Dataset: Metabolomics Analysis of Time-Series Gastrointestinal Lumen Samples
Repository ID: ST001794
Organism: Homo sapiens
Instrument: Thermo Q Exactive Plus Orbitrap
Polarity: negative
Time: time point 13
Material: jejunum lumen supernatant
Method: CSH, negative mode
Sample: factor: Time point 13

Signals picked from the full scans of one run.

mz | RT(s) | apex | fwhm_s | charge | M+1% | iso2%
751.3724 | 64 | 4.2e5 | 6 | - | - | -
805.3808 | 64 | 3.3e5 | 6 | 1 | 44 | -
513.3041 | 64 | 3.1e5 | 4 | - | - | -
319.2106 | 64 | 2.9e5 | 3 | - | - | -
720.3787 | 64 | 2.5e5 | 4 | 1 | 61 | -
169.3431 | 64 | 2.3e5 | 4 | - | - | -
210.0581 | 64 | 2.2e5 | 18 | - | - | -
184.5993 | 64 | 2.1e5 | 4 | - | - | -
837.3548 | 64 | 1.9e5 | 4 | - | - | -
1378.7351 | 64 | 1.7e5 | 4 | - | - | -
762.3885 | 64 | 1.5e5 | 2 | - | - | -
169.3475 | 64 | 1.2e5 | 6 | - | - | -
576.3000 | 65 | 2.3e5 | 3 | - | - | -
602.3440 | 65 | 1.6e5 | 4 | - | - | -
155.0000 | 65 | 4.0e5 | 112 | - | - | -
175.9514 | 65 | 1.5e5 | 5 | - | - | -
835.3622 | 65 | 1.2e5 | 7 | - | - | -
549.2811 | 66 | 9.3e5 | 5 | 1 | 30 | 30
759.3757 | 66 | 3.3e5 | 9 | - | - | -
455.2663 | 66 | 1.2e5 | 3 | - | - | -
821.4027 | 66 | 1.2e5 | 7 | - | - | -
225.1844 | 67 | 4.5e5 | 5 | - | - | -
288.9072 | 67 | 1.8e5 | 3 | - | - | -
292.9445 | 67 | 1.6e5 | 4 | - | - | -
232.9779 | 67 | 4.4e5 | 19 | - | - | -
212.9257 | 67 | 3.0e5 | 7 | - | - | -
286.9104 | 67 | 3.9e5 | 3 | - | - | -
213.1845 | 67 | 2.4e5 | 7 | - | - | -
540.3282 | 67 | 1.6e5 | 3 | - | - | -
901.3993 | 67 | 1.5e5 | 7 | - | - | -
179.0333 | 67 | 1.5e5 | 3 | - | - | -
238.9103 | 67 | 1.3e5 | 5 | - | - | -
499.2920 | 67 | 1.2e5 | 4 | - | - | -
137.0257 | 68 | 2.9e5 | 4 | - | - | -
279.2317 | 68 | 2.4e5 | 5 | - | - | -
482.2869 | 68 | 2.3e5 | 4 | - | - | -
242.9841 | 68 | 9.4e4 | 2 | - | - | -
139.0052 | 68 | 3.3e5 | 11 | - | - | -
166.0312 | 68 | 2.4e5 | 19 | - | - | -
212.1023 | 68 | 1.5e5 | 11 | - | - | -
226.0894 | 68 | 1.0e5 | 9 | - | - | -
265.1465 | 68 | 9.3e4 | 5 | - | - | -
381.2299 | 69 | 6.2e5 | 5 | - | - | -
293.1743 | 69 | 4.6e5 | 13 | 1 | 27 | -
184.0418 | 69 | 3.6e5 | 34 | - | - | -
368.2451 | 69 | 3.1e5 | 17 | - | - | -
617.4027 | 69 | 2.1e5 | 3 | - | - | -
788.5055 | 69 | 1.7e5 | 3 | - | - | -
256.2349 | 69 | 1.3e5 | 4 | - | - | -
142.9771 | 69 | 5.3e5 | 20 | - | - | -
426.2993 | 69 | 2.2e5 | 3 | - | - | -
561.3274 | 69 | 2.2e5 | 3 | - | - | -
191.0543 | 69 | 1.8e5 | 7 | - | - | -
250.1435 | 69 | 1.3e5 | 2 | - | - | -
211.1324 | 69 | 1.2e5 | 4 | - | - | -
135.0340 | 70 | 2.2e5 | 6 | - | - | -
141.9808 | 70 | 1.3e5 | 15 | - | - | -
1256.7209 | 70 | 9.9e4 | 2 | - | - | -
464.2758 | 70 | 8.6e5 | 4 | 1 | 26 | -
504.3073 | 70 | 4.0e5 | 4 | 1 | 31 | -
660.3471 | 70 | 3.8e5 | 5 | 1 | 43 | -
473.2804 | 70 | 3.3e5 | 8 | - | - | -
1154.6545 | 70 | 2.6e5 | 2 | 1 | 70 | -
144.5859 | 70 | 1.9e5 | 3 | - | - | -
297.1845 | 70 | 1.5e5 | 4 | - | - | -
213.1323 | 70 | 1.4e5 | 11 | - | - | -
646.3314 | 70 | 1.2e5 | 4 | - | - | -
298.2456 | 70 | 1.2e5 | 3 | - | - | -
382.2330 | 70 | 1.2e5 | 4 | - | - | -
392.3149 | 70 | 1.2e5 | 2 | - | - | -
132.8661 | 70 | 1.1e5 | 4 | - | - | -
298.1286 | 70 | 1.1e5 | 7 | - | - | -
144.5892 | 70 | 8.9e4 | 4 | - | - | -
140.9996 | 71 | 7.3e5 | 83 | - | - | -
614.3284 | 71 | 4.9e5 | 3 | 1 | 35 | -
391.2238 | 71 | 4.7e5 | 5 | 1 | 10 | -
210.0581 | 71 | 1.9e5 | 4 | - | - | -
554.2992 | 71 | 1.8e5 | 4 | - | - | -
558.2788 | 71 | 1.2e5 | 4 | - | - | -
556.2970 | 71 | 1.2e5 | 3 | - | - | -
580.3243 | 71 | 1.2e5 | 4 | - | - | -
332.2691 | 71 | 1.4e5 | 6 | - | - | -
204.9399 | 71 | 1.1e5 | 8 | - | - | -
137.0257 | 72 | 3.8e5 | 3 | - | - | -
124.9666 | 72 | 2.7e5 | 19 | - | - | -
212.0990 | 72 | 1.4e5 | 10 | - | - | -
202.9441 | 72 | 4.9e5 | 17 | - | - | -
240.8692 | 72 | 1.5e5 | 18 | - | - | -
220.0187 | 72 | 1.4e5 | 2 | - | - | -
215.0809 | 72 | 1.1e5 | 4 | - | - | -
238.8688 | 72 | 1.1e5 | 11 | - | - | -
200.9483 | 73 | 2.0e5 | 17 | - | - | -
336.9627 | 73 | 8.8e4 | 3 | - | - | -
144.9728 | 73 | 1.8e5 | 18 | - | - | -
374.8929 | 73 | 1.6e5 | 10 | - | - | -
336.9083 | 73 | 9.9e4 | 5 | - | - | -
215.0030 | 74 | 2.7e5 | 18 | - | - | -
285.1848 | 74 | 2.3e5 | 4 | - | - | -
474.2837 | 74 | 1.0e5 | 6 | - | - | -
135.0341 | 75 | 1.9e5 | 2 | - | - | -
